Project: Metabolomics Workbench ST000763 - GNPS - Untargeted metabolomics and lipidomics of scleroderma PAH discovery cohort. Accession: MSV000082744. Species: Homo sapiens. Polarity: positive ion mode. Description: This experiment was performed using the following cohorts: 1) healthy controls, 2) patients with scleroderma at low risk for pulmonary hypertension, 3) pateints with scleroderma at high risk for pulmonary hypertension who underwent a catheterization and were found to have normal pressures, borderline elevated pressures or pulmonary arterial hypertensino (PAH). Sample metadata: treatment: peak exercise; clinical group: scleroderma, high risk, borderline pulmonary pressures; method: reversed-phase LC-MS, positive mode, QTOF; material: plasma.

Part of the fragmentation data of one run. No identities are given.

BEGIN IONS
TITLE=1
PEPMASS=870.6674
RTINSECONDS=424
184.0734 13
812.6154 100
END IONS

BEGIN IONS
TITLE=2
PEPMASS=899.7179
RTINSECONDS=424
184.0730 16
534.5170 2
758.5040 2
812.6191 100
817.5843 4
817.6103 7
841.6461 4
END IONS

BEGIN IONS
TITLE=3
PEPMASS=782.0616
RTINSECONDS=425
146.9852 3
184.0753 15
492.3453 10
493.3459 3
578.5229 2
579.5435 5
598.5524 66
599.5545 11
641.5481 5
722.5457 100
723.5060 3
723.5406 15
762.6057 30
782.0721 41
END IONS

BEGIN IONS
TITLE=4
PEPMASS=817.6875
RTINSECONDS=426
184.0734 39
465.3453 2
758.5166 15
759.6380 82
817.6796 100
END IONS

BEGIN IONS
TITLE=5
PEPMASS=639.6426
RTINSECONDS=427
88.1133 44
264.2667 4
534.5209 15
552.5350 6
552.5668 1
621.5907 3
622.3302 3
622.4256 3
639.6392 100
END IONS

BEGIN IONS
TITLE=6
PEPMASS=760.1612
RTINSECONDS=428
124.9997 3
184.0735 100
185.0764 7
END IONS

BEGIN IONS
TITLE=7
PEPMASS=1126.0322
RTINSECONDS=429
184.0744 3
574.5189 100
788.6024 21
1126.0319 93
END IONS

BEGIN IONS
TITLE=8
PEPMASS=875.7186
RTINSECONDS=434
184.0736 12
788.6151 100
END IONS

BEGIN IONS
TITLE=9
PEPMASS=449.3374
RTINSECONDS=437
59.0635 73
366.1630 4
431.3581 3
449.3425 100
END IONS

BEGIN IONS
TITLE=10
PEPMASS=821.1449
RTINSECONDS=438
184.0739 100
624.5638 18
638.5806 9
650.5790 11
748.5574 22
749.5594 14
762.5811 32
762.6170 8
763.6001 19
774.5770 16
775.5807 11
807.6344 58
808.5755 9
808.6343 54
END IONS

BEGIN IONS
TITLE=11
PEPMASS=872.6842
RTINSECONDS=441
184.0732 14
814.6315 100
END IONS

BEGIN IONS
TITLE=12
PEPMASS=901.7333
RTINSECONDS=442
184.0732 9
800.6688 5
814.6288 100
END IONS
